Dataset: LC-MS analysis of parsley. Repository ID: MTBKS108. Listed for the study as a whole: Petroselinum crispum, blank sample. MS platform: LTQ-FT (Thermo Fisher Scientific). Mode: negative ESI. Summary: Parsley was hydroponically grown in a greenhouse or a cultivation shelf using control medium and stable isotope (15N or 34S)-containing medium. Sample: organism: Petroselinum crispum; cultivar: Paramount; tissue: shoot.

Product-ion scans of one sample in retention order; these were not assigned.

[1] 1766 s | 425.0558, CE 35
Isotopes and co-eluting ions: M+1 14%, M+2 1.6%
(163.085 : 3)
(181.178 : 5)
(198.977 : 3)
(199.965 : 4)
(201.049 : 83)
(216.969 : 31)
(244.949 : 11)
(260.986 : 4)
(262.939 : 100)
(337.111 : 3)
(343.183 : 9)
(377.112 : 3)
(379.321 : 2)
(407.216 : 2)

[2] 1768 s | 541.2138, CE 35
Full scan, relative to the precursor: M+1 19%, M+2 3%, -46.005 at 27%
(156.983 : 2)
(335.218 : 2)
(355.070 : 2)
(379.167 : 2)
(419.085 : 1)
(421.013 : 2)
(423.216 : 2)
(451.176 : 2)
(469.447 : 2)
(481.229 : 4)
(487.726 : 1)
(495.311 : 100)
(497.165 : 13)
(523.189 : 18)

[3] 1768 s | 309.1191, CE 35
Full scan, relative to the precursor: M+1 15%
(88.898 : 17)
(101.000 : 63)
(112.909 : 85)
(118.901 : 100)
(129.058 : 27)
(130.909 : 27)
(143.008 : 48)
(145.055 : 45)
(147.084 : 17)
(148.920 : 16)
(161.027 : 23)
(178.806 : 28)
(217.122 : 15)
(263.193 : 47)

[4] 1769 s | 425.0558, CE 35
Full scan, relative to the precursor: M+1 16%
(181.158 : 6)
(199.096 : 5)
(199.998 : 6)
(201.090 : 88)
(216.244 : 3)
(216.955 : 34)
(244.226 : 3)
(244.935 : 14)
(261.075 : 5)
(262.120 : 10)
(263.033 : 100)
(305.061 : 3)
(343.098 : 9)
(379.193 : 3)

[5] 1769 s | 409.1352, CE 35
(156.888 : 2)
(160.997 : 3)
(165.032 : 2)
(175.001 : 3)
(179.083 : 4)
(201.020 : 1)
(233.137 : 6)
(291.060 : 1)
(347.219 : 3)
(349.216 : 9)
(361.329 : 2)
(363.181 : 100)
(379.310 : 2)
(391.219 : 15)

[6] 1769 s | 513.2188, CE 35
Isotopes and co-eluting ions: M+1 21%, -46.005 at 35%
(171.014 : 1)
(189.056 : 5)
(291.128 : 4)
(341.093 : 17)
(351.169 : 17)
(395.177 : 14)
(453.291 : 2)
(467.269 : 100)
(495.223 : 2)

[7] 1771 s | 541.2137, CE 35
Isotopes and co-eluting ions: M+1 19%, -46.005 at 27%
(224.996 : 2)
(335.125 : 6)
(375.945 : 3)
(403.344 : 2)
(421.267 : 3)
(423.169 : 6)
(448.892 : 2)
(451.209 : 2)
(455.262 : 4)
(480.509 : 3)
(495.139 : 100)
(497.142 : 11)
(511.309 : 2)
(523.280 : 12)

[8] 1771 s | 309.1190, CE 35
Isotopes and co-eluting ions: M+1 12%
(88.935 : 13)
(101.022 : 69)
(113.015 : 64)
(117.056 : 10)
(118.987 : 100)
(130.977 : 24)
(142.990 : 35)
(145.057 : 60)
(161.071 : 19)
(178.973 : 27)
(181.130 : 13)
(225.089 : 11)
(263.188 : 21)
(291.200 : 9)

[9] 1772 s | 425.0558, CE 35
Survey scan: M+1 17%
(163.062 : 3)
(181.071 : 5)
(199.064 : 5)
(200.945 : 94)
(215.095 : 2)
(216.181 : 2)
(217.049 : 35)
(244.917 : 17)
(260.936 : 4)
(262.249 : 9)
(263.063 : 100)
(337.124 : 2)
(343.215 : 12)
(381.201 : 3)

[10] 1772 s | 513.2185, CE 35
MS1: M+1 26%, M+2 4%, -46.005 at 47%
(171.059 : 4)
(178.989 : 1)
(188.955 : 5)
(291.151 : 6)
(341.209 : 23)
(351.120 : 19)
(393.237 : 2)
(395.167 : 9)
(423.058 : 2)
(453.251 : 1)
(467.289 : 100)
(477.155 : 2)
(495.175 : 4)

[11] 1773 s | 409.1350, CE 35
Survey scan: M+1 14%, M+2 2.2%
(157.000 : 6)
(158.974 : 2)
(161.085 : 8)
(175.039 : 13)
(179.008 : 3)
(233.117 : 18)
(291.209 : 4)
(335.151 : 3)
(347.126 : 9)
(349.149 : 21)
(361.362 : 4)
(363.142 : 100)
(373.250 : 4)
(391.252 : 35)

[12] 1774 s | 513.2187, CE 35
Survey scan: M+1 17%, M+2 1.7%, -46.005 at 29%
(171.043 : 1)
(179.086 : 1)
(189.027 : 2)
(291.247 : 3)
(341.167 : 17)
(351.132 : 17)
(395.305 : 10)
(423.373 : 1)
(453.265 : 2)
(467.241 : 100)
(495.119 : 3)

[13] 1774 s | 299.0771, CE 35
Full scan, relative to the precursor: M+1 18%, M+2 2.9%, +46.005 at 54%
(92.943 : 3)
(136.927 : 100)
(166.993 : 1)
(180.985 : 1)
(209.094 : 7)
(237.028 : 7)
(253.103 : 8)
(254.968 : 14)
(263.110 : 2)
(271.318 : 1)
(281.262 : 7)
(283.115 : 3)
(284.130 : 29)

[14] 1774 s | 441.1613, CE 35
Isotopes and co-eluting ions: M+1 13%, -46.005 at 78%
(149.058 : 4)
(161.088 : 5)
(171.842 : 2)
(279.185 : 23)
(309.334 : 8)
(313.113 : 5)
(323.292 : 2)
(349.184 : 2)
(359.173 : 1)
(379.300 : 5)
(395.208 : 100)
(397.167 : 2)
(405.279 : 3)
(423.473 : 7)

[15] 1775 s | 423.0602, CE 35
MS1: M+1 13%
(118.968 : 2)
(134.942 : 2)
(181.069 : 6)
(198.993 : 90)
(215.110 : 33)
(242.890 : 16)
(259.087 : 1)
(261.091 : 100)
(303.170 : 2)
(308.113 : 2)
(343.200 : 12)
(377.117 : 2)
(379.163 : 2)
(405.211 : 2)

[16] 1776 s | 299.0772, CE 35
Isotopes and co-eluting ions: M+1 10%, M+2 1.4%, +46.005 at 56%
(92.960 : 2)
(137.067 : 100)
(208.992 : 3)
(227.010 : 3)
(237.219 : 2)
(255.207 : 8)
(269.202 : 2)
(281.210 : 2)
(284.135 : 31)

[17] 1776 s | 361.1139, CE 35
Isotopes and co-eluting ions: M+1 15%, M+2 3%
(112.962 : 3)
(122.927 : 3)
(153.046 : 9)
(160.899 : 18)
(169.077 : 16)
(179.052 : 6)
(181.187 : 12)
(199.066 : 11)
(207.064 : 5)
(251.193 : 8)
(253.126 : 35)
(314.878 : 25)
(317.052 : 3)
(343.210 : 100)

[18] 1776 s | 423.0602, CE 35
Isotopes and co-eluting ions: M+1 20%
(118.950 : 3)
(163.036 : 2)
(181.072 : 7)
(198.990 : 87)
(215.025 : 33)
(242.955 : 14)
(259.144 : 2)
(261.012 : 100)
(302.990 : 2)
(343.094 : 13)
(376.952 : 1)
(379.190 : 2)
(405.090 : 2)

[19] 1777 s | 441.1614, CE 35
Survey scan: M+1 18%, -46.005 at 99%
(149.057 : 1)
(159.011 : 5)
(160.950 : 3)
(263.041 : 2)
(279.149 : 18)
(297.008 : 2)
(302.945 : 2)
(310.916 : 4)
(348.904 : 3)
(355.228 : 2)
(395.277 : 100)
(396.931 : 12)
(404.982 : 2)
(423.388 : 9)

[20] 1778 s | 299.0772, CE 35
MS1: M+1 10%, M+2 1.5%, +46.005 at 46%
(93.009 : 4)
(137.007 : 100)
(145.181 : 1)
(183.966 : 3)
(227.197 : 1)
(237.214 : 2)
(252.982 : 1)
(255.200 : 9)
(280.953 : 2)
(283.013 : 2)
(284.120 : 20)

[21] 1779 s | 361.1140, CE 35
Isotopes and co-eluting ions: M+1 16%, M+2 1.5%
(152.957 : 6)
(161.036 : 15)
(167.150 : 4)
(169.185 : 13)
(179.086 : 7)
(181.074 : 7)
(198.858 : 7)
(251.039 : 9)
(253.174 : 21)
(271.185 : 5)
(315.005 : 10)
(317.204 : 6)
(343.242 : 100)
(346.030 : 3)

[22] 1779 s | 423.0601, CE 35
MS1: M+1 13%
(119.037 : 3)
(163.135 : 2)
(181.065 : 5)
(199.082 : 84)
(215.099 : 29)
(242.888 : 13)
(259.021 : 1)
(261.012 : 100)
(303.091 : 2)
(308.136 : 1)
(343.141 : 12)
(377.157 : 1)
(379.139 : 3)
(405.176 : 1)

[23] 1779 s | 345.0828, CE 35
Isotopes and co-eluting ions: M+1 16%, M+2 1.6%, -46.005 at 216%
(137.040 : 3)
(183.098 : 9)
(213.067 : 2)
(228.217 : 2)
(229.176 : 2)
(299.058 : 100)
(300.114 : 7)
(301.339 : 4)
(302.151 : 3)

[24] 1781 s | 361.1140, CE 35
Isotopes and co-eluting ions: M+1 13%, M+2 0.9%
(143.152 : 3)
(152.980 : 10)
(161.003 : 11)
(169.106 : 8)
(179.197 : 6)
(181.097 : 10)
(199.083 : 3)
(250.967 : 7)
(253.161 : 25)
(271.243 : 4)
(314.728 : 19)
(317.064 : 6)
(331.028 : 3)
(343.292 : 100)

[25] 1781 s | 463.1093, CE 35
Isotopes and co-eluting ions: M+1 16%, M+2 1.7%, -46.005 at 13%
(167.001 : 6)
(167.951 : 21)
(168.971 : 7)
(178.965 : 4)
(223.011 : 4)
(269.128 : 6)
(283.054 : 4)
(287.111 : 9)
(301.067 : 6)
(313.089 : 7)
(331.182 : 100)
(343.131 : 5)
(419.157 : 6)
(445.141 : 54)

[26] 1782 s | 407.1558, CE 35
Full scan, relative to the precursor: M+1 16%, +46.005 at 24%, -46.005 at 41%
(222.826 : 2)
(250.992 : 4)
(253.116 : 5)
(275.102 : 2)
(285.298 : 2)
(287.110 : 6)
(309.240 : 7)
(315.332 : 2)
(318.953 : 23)
(329.352 : 3)
(335.313 : 4)
(343.187 : 5)
(361.250 : 100)
(389.115 : 21)

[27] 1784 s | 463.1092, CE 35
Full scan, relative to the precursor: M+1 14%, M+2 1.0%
(167.002 : 8)
(168.033 : 21)
(169.094 : 7)
(179.019 : 5)
(223.071 : 3)
(269.200 : 6)
(283.128 : 5)
(287.111 : 9)
(301.083 : 5)
(313.131 : 6)
(331.113 : 100)
(343.057 : 4)
(419.260 : 5)
(445.100 : 51)

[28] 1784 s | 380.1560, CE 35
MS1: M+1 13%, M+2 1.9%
(146.092 : 52)
(160.956 : 2)
(199.940 : 3)
(217.260 : 2)
(218.174 : 4)
(260.075 : 1)
(263.133 : 4)
(290.258 : 14)
(308.167 : 64)
(362.255 : 100)

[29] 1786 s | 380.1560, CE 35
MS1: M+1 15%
(146.035 : 49)
(160.961 : 1)
(199.978 : 3)
(217.088 : 1)
(218.219 : 6)
(263.126 : 2)
(290.217 : 13)
(308.194 : 65)
(362.199 : 100)

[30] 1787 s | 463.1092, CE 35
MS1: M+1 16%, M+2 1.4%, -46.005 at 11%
(167.075 : 8)
(168.036 : 23)
(169.033 : 9)
(179.069 : 4)
(239.163 : 4)
(269.140 : 4)
(283.103 : 7)
(287.034 : 9)
(301.081 : 6)
(313.277 : 5)
(331.130 : 100)
(343.131 : 5)
(419.246 : 6)
(445.105 : 48)

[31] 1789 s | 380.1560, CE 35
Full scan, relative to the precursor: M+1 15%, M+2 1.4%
(146.124 : 53)
(161.033 : 2)
(199.958 : 4)
(217.111 : 1)
(218.156 : 6)
(260.175 : 1)
(263.066 : 3)
(290.218 : 12)
(308.117 : 68)
(362.275 : 100)

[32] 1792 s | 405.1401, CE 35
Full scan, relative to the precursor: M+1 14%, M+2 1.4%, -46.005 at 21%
(167.907 : 4)
(178.854 : 9)
(197.237 : 3)
(221.099 : 8)
(243.230 : 23)
(257.206 : 2)
(307.146 : 5)
(345.035 : 23)
(359.163 : 100)
(361.074 : 5)
(362.913 : 5)
(376.251 : 2)
(377.382 : 2)
(387.686 : 2)

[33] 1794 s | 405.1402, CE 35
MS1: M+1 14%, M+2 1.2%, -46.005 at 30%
(150.936 : 3)
(158.877 : 3)
(161.073 : 8)
(179.104 : 8)
(182.999 : 7)
(197.136 : 3)
(221.120 : 5)
(225.177 : 3)
(243.122 : 33)
(345.163 : 38)
(359.172 : 100)
(363.422 : 4)
(364.876 : 4)
(387.401 : 3)

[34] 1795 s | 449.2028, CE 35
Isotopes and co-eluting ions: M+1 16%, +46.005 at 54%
(143.034 : 36)
(178.989 : 97)
(317.163 : 81)
(319.359 : 23)
(330.014 : 12)
(351.208 : 10)
(359.047 : 12)
(361.050 : 100)
(363.226 : 9)
(381.414 : 8)
(403.086 : 69)
(405.252 : 65)
(418.097 : 14)
(431.388 : 35)

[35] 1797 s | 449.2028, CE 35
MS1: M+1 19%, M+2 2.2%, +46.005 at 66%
(136.980 : 14)
(142.951 : 45)
(160.996 : 50)
(178.960 : 75)
(317.044 : 70)
(320.166 : 15)
(325.917 : 14)
(361.150 : 100)
(381.238 : 15)
(403.232 : 66)
(404.213 : 19)
(405.282 : 34)
(416.222 : 27)
(431.239 : 59)

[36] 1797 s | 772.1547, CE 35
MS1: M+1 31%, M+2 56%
(409.147 : 6)
(607.320 : 11)
(609.088 : 7)
(643.025 : 38)
(686.184 : 6)
(692.145 : 9)
(702.320 : 6)
(704.293 : 8)
(718.137 : 33)
(720.208 : 15)
(736.228 : 53)
(738.133 : 32)
(753.509 : 21)
(754.281 : 100)

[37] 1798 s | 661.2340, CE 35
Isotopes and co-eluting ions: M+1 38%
(253.104 : 3)
(299.242 : 16)
(307.181 : 1)
(323.140 : 4)
(343.140 : 9)
(361.144 : 100)
(481.451 : 1)
(490.110 : 1)
(495.280 : 12)
(496.287 : 5)
(499.321 : 3)
(543.241 : 1)
(614.947 : 3)
(643.112 : 4)

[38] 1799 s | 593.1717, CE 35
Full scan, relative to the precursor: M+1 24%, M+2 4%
(248.885 : 5)
(292.937 : 11)
(299.068 : 12)
(413.196 : 100)
(427.315 : 9)
(428.989 : 10)
(431.240 : 30)
(435.987 : 4)
(455.152 : 19)
(495.307 : 5)
(547.276 : 9)
(548.213 : 7)
(549.230 : 6)
(575.393 : 35)

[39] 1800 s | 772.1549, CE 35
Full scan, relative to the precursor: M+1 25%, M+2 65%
(606.825 : 7)
(607.480 : 9)
(609.289 : 7)
(643.190 : 29)
(674.311 : 7)
(702.359 : 8)
(704.382 : 7)
(718.158 : 27)
(720.293 : 16)
(735.209 : 7)
(736.134 : 44)
(738.236 : 24)
(753.082 : 11)
(754.141 : 100)

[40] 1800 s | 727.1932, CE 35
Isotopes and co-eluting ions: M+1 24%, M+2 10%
(303.009 : 6)
(321.104 : 5)
(344.987 : 2)
(380.109 : 1)
(386.893 : 8)
(405.090 : 4)
(426.677 : 3)
(427.310 : 23)
(433.147 : 2)
(563.155 : 3)
(623.200 : 12)
(667.197 : 26)
(709.093 : 100)

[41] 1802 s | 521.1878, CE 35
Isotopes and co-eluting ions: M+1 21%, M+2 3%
(173.091 : 13)
(175.027 : 22)
(191.182 : 6)
(192.942 : 29)
(217.149 : 4)
(235.096 : 15)
(335.232 : 8)
(337.089 : 12)
(359.188 : 7)
(367.222 : 6)
(461.270 : 40)
(474.798 : 4)
(485.276 : 11)
(503.249 : 100)

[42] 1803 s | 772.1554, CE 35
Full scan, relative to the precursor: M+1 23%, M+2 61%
(538.170 : 7)
(607.288 : 14)
(609.220 : 9)
(643.208 : 29)
(686.264 : 6)
(700.126 : 6)
(702.283 : 7)
(704.155 : 10)
(718.190 : 23)
(720.174 : 14)
(736.122 : 58)
(738.292 : 21)
(753.448 : 13)
(754.217 : 100)

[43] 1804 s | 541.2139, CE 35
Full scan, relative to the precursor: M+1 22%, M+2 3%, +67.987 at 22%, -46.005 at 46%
(251.183 : 3)
(361.176 : 4)
(376.132 : 4)
(379.400 : 16)
(407.346 : 3)
(421.720 : 4)
(451.120 : 4)
(453.398 : 5)
(457.538 : 4)
(495.363 : 100)
(497.222 : 9)
(505.256 : 12)
(523.224 : 23)
(524.261 : 5)

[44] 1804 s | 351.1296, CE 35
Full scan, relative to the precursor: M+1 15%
(112.946 : 2)
(126.994 : 17)
(143.042 : 2)
(171.098 : 43)
(187.151 : 1)
(189.123 : 100)
(231.163 : 13)
(261.114 : 46)
(289.235 : 2)
(291.132 : 74)
(305.108 : 1)
(319.016 : 1)
(321.203 : 5)
(333.158 : 6)

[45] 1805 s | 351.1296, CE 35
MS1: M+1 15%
(127.037 : 2)
(143.157 : 1)
(158.996 : 1)
(160.992 : 9)
(170.934 : 2)
(189.091 : 4)
(221.129 : 100)
(233.117 : 2)
(262.998 : 1)
(279.020 : 2)
(293.172 : 1)
(335.198 : 3)

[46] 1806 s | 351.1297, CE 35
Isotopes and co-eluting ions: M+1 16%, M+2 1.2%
(119.045 : 1)
(127.098 : 13)
(129.069 : 2)
(160.856 : 1)
(171.055 : 30)
(178.961 : 3)
(189.122 : 100)
(231.101 : 10)
(261.158 : 35)
(291.104 : 84)
(305.032 : 2)
(307.096 : 1)
(321.245 : 3)
(333.245 : 4)

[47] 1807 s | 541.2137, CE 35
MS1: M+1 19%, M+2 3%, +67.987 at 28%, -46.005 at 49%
(240.924 : 4)
(337.168 : 4)
(365.159 : 3)
(375.914 : 3)
(379.122 : 9)
(430.653 : 2)
(471.186 : 2)
(476.361 : 4)
(479.217 : 5)
(481.301 : 3)
(495.119 : 100)
(497.488 : 2)
(505.328 : 2)
(523.333 : 12)

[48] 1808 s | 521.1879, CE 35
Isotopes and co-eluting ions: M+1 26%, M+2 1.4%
(156.994 : 7)
(173.172 : 14)
(174.902 : 24)
(193.014 : 17)
(215.182 : 7)
(235.085 : 16)
(335.076 : 13)
(337.168 : 8)
(359.201 : 8)
(403.181 : 8)
(433.118 : 24)
(461.329 : 50)
(485.218 : 13)
(503.300 : 100)

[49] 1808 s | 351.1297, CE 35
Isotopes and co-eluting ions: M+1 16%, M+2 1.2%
(101.027 : 1)
(127.024 : 1)
(143.124 : 1)
(159.051 : 2)
(160.985 : 9)
(171.032 : 1)
(188.973 : 3)
(221.138 : 100)
(233.186 : 3)
(293.095 : 3)
(335.188 : 2)

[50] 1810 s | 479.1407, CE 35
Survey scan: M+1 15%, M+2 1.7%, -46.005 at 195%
(183.977 : 16)
(235.103 : 15)
(254.965 : 10)
(293.803 : 14)
(317.129 : 22)
(362.925 : 39)
(389.109 : 17)
(397.285 : 48)
(413.378 : 19)
(417.431 : 100)
(419.174 : 17)
(433.154 : 47)
(435.202 : 25)
(461.133 : 52)

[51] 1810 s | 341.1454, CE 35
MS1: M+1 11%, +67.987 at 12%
(100.942 : 2)
(106.978 : 3)
(113.044 : 1)
(135.013 : 44)
(160.999 : 3)
(179.100 : 47)
(221.147 : 2)
(253.047 : 2)
(262.994 : 2)
(295.174 : 100)
(297.270 : 1)
(323.006 : 7)

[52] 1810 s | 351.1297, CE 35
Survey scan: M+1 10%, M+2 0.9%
(112.985 : 1)
(127.031 : 2)
(158.970 : 1)
(161.007 : 11)
(171.045 : 1)
(189.106 : 4)
(190.179 : 1)
(221.131 : 100)
(233.194 : 2)
(292.312 : 1)
(293.254 : 2)
(335.220 : 1)

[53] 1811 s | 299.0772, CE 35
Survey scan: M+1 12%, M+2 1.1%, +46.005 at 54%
(132.103 : 9)
(136.923 : 100)
(165.000 : 7)
(183.086 : 23)
(184.083 : 62)
(209.090 : 5)
(227.094 : 6)
(237.145 : 14)
(252.996 : 5)
(255.239 : 26)
(271.285 : 5)
(281.182 : 11)
(282.755 : 7)
(284.019 : 76)

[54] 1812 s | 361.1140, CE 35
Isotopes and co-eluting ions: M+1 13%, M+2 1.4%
(153.086 : 87)
(181.211 : 19)
(199.045 : 20)
(210.950 : 27)
(215.078 : 12)
(297.976 : 16)
(299.193 : 29)
(301.287 : 22)
(304.066 : 19)
(315.020 : 100)
(317.032 : 81)
(341.243 : 19)
(343.238 : 87)
(346.195 : 48)

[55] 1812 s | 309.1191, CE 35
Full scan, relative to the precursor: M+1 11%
(101.013 : 5)
(112.950 : 6)
(119.017 : 4)
(127.905 : 2)
(129.118 : 2)
(131.039 : 2)
(143.018 : 2)
(144.973 : 1)
(146.973 : 100)
(161.058 : 2)
(178.900 : 2)
(189.119 : 6)
(263.136 : 2)
(291.182 : 3)

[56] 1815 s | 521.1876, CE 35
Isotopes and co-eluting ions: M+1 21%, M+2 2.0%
(156.935 : 8)
(173.098 : 15)
(174.814 : 15)
(193.028 : 28)
(235.004 : 13)
(300.313 : 7)
(337.109 : 20)
(359.233 : 6)
(403.059 : 11)
(461.148 : 37)
(475.079 : 22)
(485.208 : 27)
(502.363 : 9)
(503.267 : 100)

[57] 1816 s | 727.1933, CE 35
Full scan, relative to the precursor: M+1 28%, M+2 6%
(303.173 : 5)
(321.104 : 6)
(345.094 : 1)
(387.068 : 6)
(404.931 : 5)
(433.226 : 3)
(521.009 : 1)
(563.330 : 1)
(580.615 : 1)
(581.249 : 2)
(623.272 : 10)
(667.140 : 5)
(685.043 : 1)
(709.163 : 100)

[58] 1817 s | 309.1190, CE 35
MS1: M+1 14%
(101.015 : 5)
(112.980 : 5)
(115.031 : 1)
(118.963 : 6)
(127.997 : 3)
(129.091 : 3)
(131.000 : 4)
(143.004 : 4)
(147.058 : 100)
(161.067 : 2)
(178.981 : 2)
(189.121 : 7)
(263.082 : 4)
(291.136 : 5)

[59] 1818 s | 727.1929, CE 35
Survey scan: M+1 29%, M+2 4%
(302.987 : 3)
(321.075 : 5)
(387.055 : 8)
(405.014 : 6)
(433.300 : 1)
(563.089 : 3)
(580.979 : 3)
(623.260 : 13)
(667.238 : 3)
(685.039 : 3)
(709.158 : 100)

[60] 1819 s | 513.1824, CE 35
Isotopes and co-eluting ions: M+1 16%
(171.026 : 2)
(189.128 : 23)
(231.204 : 4)
(261.119 : 6)
(291.109 : 30)
(333.103 : 1)
(341.206 : 6)
(351.089 : 100)
(395.278 : 1)
(440.137 : 2)
(467.263 : 3)
(494.321 : 2)
(495.244 : 2)

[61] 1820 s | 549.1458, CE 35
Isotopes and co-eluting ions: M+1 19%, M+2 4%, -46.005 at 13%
(174.939 : 6)
(193.064 : 70)
(235.026 : 10)
(337.096 : 100)
(341.155 : 94)
(355.085 : 38)
(359.301 : 12)
(503.168 : 7)
(504.271 : 3)
(505.227 : 4)
(513.282 : 3)
(517.193 : 32)
(530.354 : 10)
(531.210 : 14)

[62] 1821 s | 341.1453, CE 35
(118.884 : 2)
(135.075 : 17)
(161.131 : 3)
(179.033 : 100)
(237.061 : 7)
(253.188 : 1)
(295.272 : 92)
(297.077 : 2)
(323.221 : 13)

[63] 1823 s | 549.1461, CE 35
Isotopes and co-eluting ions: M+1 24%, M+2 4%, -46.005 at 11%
(192.986 : 70)
(235.120 : 9)
(337.084 : 83)
(341.129 : 100)
(355.136 : 28)
(359.245 : 8)
(486.585 : 3)
(502.976 : 5)
(504.654 : 3)
(505.353 : 4)
(513.294 : 4)
(517.278 : 20)
(529.941 : 2)
(531.165 : 13)

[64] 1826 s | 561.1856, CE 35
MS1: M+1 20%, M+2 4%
(349.165 : 2)
(351.140 : 3)
(361.257 : 1)
(367.246 : 12)
(463.163 : 3)
(481.141 : 1)
(501.186 : 2)
(507.260 : 6)
(515.195 : 1)
(517.241 : 1)
(525.156 : 14)
(543.144 : 100)

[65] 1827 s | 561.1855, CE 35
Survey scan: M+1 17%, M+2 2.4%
(349.328 : 2)
(351.168 : 3)
(360.933 : 1)
(367.196 : 12)
(441.258 : 1)
(463.181 : 5)
(481.222 : 1)
(507.267 : 8)
(515.128 : 2)
(525.245 : 15)
(543.218 : 100)

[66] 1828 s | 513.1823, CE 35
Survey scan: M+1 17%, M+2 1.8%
(189.034 : 22)
(190.104 : 12)
(231.158 : 2)
(232.160 : 3)
(261.052 : 5)
(262.134 : 5)
(291.186 : 24)
(292.185 : 25)
(334.256 : 1)
(341.154 : 2)
(342.059 : 3)
(351.141 : 45)
(352.220 : 100)
(496.231 : 2)

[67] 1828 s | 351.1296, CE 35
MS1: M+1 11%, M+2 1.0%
(126.960 : 8)
(127.896 : 6)
(143.131 : 3)
(172.041 : 27)
(189.097 : 52)
(190.041 : 93)
(208.079 : 3)
(224.077 : 3)
(232.071 : 11)
(261.199 : 20)
(262.114 : 30)
(291.102 : 20)
(292.178 : 100)
(334.303 : 11)

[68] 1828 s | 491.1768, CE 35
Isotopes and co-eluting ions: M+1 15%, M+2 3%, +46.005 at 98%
(148.948 : 100)
(165.109 : 36)
(178.966 : 24)
(190.987 : 20)
(204.893 : 48)
(213.029 : 16)
(250.994 : 19)
(252.984 : 9)
(311.119 : 19)
(359.128 : 27)
(429.262 : 44)
(447.328 : 13)
(455.351 : 34)
(473.285 : 47)

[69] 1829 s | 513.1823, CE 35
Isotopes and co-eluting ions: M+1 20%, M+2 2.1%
(171.124 : 1)
(189.033 : 19)
(190.086 : 12)
(230.992 : 3)
(232.230 : 2)
(261.085 : 4)
(262.200 : 4)
(291.146 : 19)
(292.172 : 22)
(341.322 : 3)
(342.218 : 5)
(351.158 : 49)
(352.188 : 100)
(496.341 : 2)

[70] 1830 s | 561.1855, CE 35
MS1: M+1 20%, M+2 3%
(349.264 : 2)
(351.180 : 3)
(367.106 : 10)
(463.088 : 4)
(481.314 : 2)
(501.219 : 2)
(507.209 : 6)
(515.271 : 2)
(525.158 : 17)
(543.202 : 100)

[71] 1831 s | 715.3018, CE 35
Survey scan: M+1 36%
(436.962 : 30)
(472.223 : 29)
(567.679 : 33)
(586.237 : 29)
(594.410 : 28)
(627.379 : 33)
(628.140 : 40)
(635.006 : 44)
(663.064 : 30)
(671.104 : 100)
(679.027 : 59)
(692.324 : 38)
(693.221 : 30)
(697.128 : 92)

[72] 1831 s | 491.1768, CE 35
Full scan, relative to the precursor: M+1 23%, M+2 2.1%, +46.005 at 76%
(149.018 : 100)
(164.047 : 26)
(178.870 : 28)
(191.145 : 63)
(205.148 : 46)
(220.942 : 34)
(251.130 : 21)
(281.048 : 25)
(293.020 : 26)
(329.154 : 19)
(359.117 : 32)
(375.188 : 29)
(429.441 : 30)
(473.127 : 42)

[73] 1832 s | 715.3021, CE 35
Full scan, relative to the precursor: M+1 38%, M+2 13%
(459.027 : 14)
(516.937 : 20)
(533.331 : 14)
(553.265 : 23)
(574.272 : 13)
(593.123 : 13)
(627.309 : 28)
(637.113 : 12)
(661.510 : 17)
(671.270 : 51)
(678.982 : 28)
(683.875 : 11)
(696.161 : 17)
(697.379 : 100)

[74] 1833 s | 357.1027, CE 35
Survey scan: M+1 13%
(107.012 : 2)
(113.070 : 2)
(118.964 : 2)
(143.026 : 2)
(158.952 : 2)
(161.039 : 8)
(177.106 : 5)
(178.939 : 1)
(195.095 : 6)
(233.047 : 25)
(249.092 : 30)
(269.105 : 100)
(311.253 : 1)
(339.266 : 22)

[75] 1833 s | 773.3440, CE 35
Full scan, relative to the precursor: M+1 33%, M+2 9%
(309.097 : 20)
(409.738 : 9)
(427.263 : 15)
(594.318 : 10)
(611.319 : 12)
(644.248 : 21)
(645.176 : 14)
(674.976 : 9)
(704.688 : 11)
(719.215 : 16)
(729.216 : 39)
(737.482 : 49)
(738.995 : 9)
(755.343 : 100)

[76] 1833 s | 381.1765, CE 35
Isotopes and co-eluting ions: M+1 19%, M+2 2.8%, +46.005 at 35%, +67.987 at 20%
(113.025 : 10)
(116.926 : 10)
(124.972 : 4)
(169.071 : 6)
(189.156 : 5)
(219.192 : 11)
(233.087 : 7)
(249.156 : 45)
(251.212 : 6)
(261.064 : 8)
(335.186 : 100)
(345.196 : 42)
(363.236 : 93)
(365.089 : 5)

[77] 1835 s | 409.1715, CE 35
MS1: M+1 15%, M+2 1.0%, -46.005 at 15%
(183.925 : 1)
(361.258 : 4)
(362.171 : 13)
(363.408 : 19)
(364.176 : 100)
(365.377 : 2)
(391.445 : 1)
(392.307 : 3)

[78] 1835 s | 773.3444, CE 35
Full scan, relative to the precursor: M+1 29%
(309.133 : 88)
(341.144 : 30)
(409.069 : 27)
(600.732 : 40)
(631.176 : 29)
(644.302 : 26)
(657.144 : 25)
(677.077 : 23)
(694.010 : 22)
(719.134 : 25)
(729.383 : 52)
(737.333 : 52)
(739.463 : 40)
(755.358 : 100)

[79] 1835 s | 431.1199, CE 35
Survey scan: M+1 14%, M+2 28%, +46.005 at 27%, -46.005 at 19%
(137.001 : 100)
(160.865 : 1)
(178.901 : 9)
(191.190 : 4)
(269.110 : 3)
(281.146 : 4)
(293.226 : 13)
(299.115 : 25)
(311.054 : 7)
(385.247 : 3)
(387.227 : 2)
(395.211 : 2)
(413.188 : 1)

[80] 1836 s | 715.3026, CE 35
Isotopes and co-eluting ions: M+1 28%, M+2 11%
(357.060 : 28)
(418.299 : 21)
(467.227 : 24)
(539.229 : 31)
(585.959 : 24)
(594.443 : 21)
(603.584 : 35)
(627.472 : 31)
(635.390 : 43)
(661.297 : 31)
(670.965 : 100)
(696.797 : 49)
(697.418 : 71)
(698.324 : 20)

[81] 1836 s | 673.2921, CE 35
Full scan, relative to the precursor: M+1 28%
(309.095 : 100)
(391.338 : 1)
(627.245 : 5)
(655.480 : 3)

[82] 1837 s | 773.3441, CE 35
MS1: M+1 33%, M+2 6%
(309.192 : 17)
(341.272 : 54)
(427.365 : 16)
(489.377 : 12)
(593.247 : 15)
(609.306 : 12)
(631.441 : 15)
(643.954 : 24)
(719.061 : 16)
(729.135 : 27)
(737.227 : 42)
(738.812 : 15)
(755.133 : 100)
(756.122 : 28)

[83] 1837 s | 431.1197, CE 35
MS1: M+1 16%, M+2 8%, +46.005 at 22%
(136.957 : 100)
(143.082 : 2)
(151.073 : 1)
(160.812 : 3)
(179.094 : 9)
(191.054 : 4)
(268.938 : 3)
(281.169 : 3)
(293.070 : 7)
(299.105 : 20)
(311.127 : 5)
(385.221 : 3)
(387.211 : 2)

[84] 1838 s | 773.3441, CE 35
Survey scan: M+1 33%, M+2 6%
(341.337 : 11)
(410.170 : 9)
(488.122 : 9)
(574.976 : 12)
(594.345 : 13)
(609.264 : 15)
(644.918 : 27)
(645.523 : 12)
(686.016 : 11)
(712.153 : 12)
(720.171 : 23)
(730.188 : 20)
(738.327 : 69)
(756.192 : 100)

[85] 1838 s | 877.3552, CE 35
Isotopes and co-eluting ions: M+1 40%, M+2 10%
(328.802 : 19)
(428.147 : 16)
(476.186 : 22)
(481.221 : 35)
(518.345 : 36)
(567.300 : 100)
(574.076 : 33)
(712.101 : 24)
(725.011 : 30)
(772.103 : 47)
(779.225 : 14)
(841.085 : 13)

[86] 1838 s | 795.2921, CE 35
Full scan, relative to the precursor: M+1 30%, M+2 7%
(398.179 : 3)
(418.417 : 2)
(431.264 : 100)
(485.156 : 5)
(486.277 : 3)
(572.951 : 4)
(605.208 : 3)
(622.099 : 2)
(735.395 : 2)
(747.224 : 5)
(750.503 : 3)
(751.333 : 9)
(759.367 : 2)
(777.439 : 3)

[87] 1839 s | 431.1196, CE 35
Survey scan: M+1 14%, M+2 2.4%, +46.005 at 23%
(136.944 : 100)
(151.060 : 1)
(160.953 : 1)
(179.053 : 7)
(191.111 : 4)
(268.971 : 2)
(281.069 : 2)
(293.171 : 9)
(299.102 : 22)
(311.061 : 6)
(385.180 : 4)
(387.221 : 2)

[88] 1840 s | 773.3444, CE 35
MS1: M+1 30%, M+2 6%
(344.252 : 8)
(410.140 : 18)
(411.229 : 8)
(575.657 : 12)
(594.086 : 8)
(609.054 : 14)
(645.015 : 25)
(702.174 : 9)
(704.294 : 8)
(719.721 : 14)
(720.405 : 9)
(730.253 : 16)
(738.245 : 49)
(756.120 : 100)

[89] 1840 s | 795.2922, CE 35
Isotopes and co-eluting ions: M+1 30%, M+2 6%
(429.284 : 6)
(431.125 : 100)
(432.284 : 3)
(485.151 : 4)
(485.837 : 4)
(598.148 : 2)
(599.939 : 2)
(724.170 : 2)
(731.174 : 4)
(735.145 : 2)
(748.978 : 2)
(751.050 : 2)
(771.619 : 3)
(777.320 : 2)

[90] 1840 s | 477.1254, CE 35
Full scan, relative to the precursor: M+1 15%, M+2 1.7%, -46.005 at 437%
(233.212 : 30)
(274.918 : 53)
(293.096 : 32)
(297.261 : 22)
(315.162 : 22)
(335.130 : 29)
(387.203 : 25)
(395.320 : 56)
(397.173 : 35)
(431.183 : 20)
(432.274 : 100)
(433.217 : 24)
(441.278 : 86)
(459.086 : 79)

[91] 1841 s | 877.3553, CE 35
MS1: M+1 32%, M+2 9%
(274.872 : 35)
(410.801 : 14)
(445.268 : 15)
(513.547 : 40)
(838.528 : 21)
(841.399 : 100)
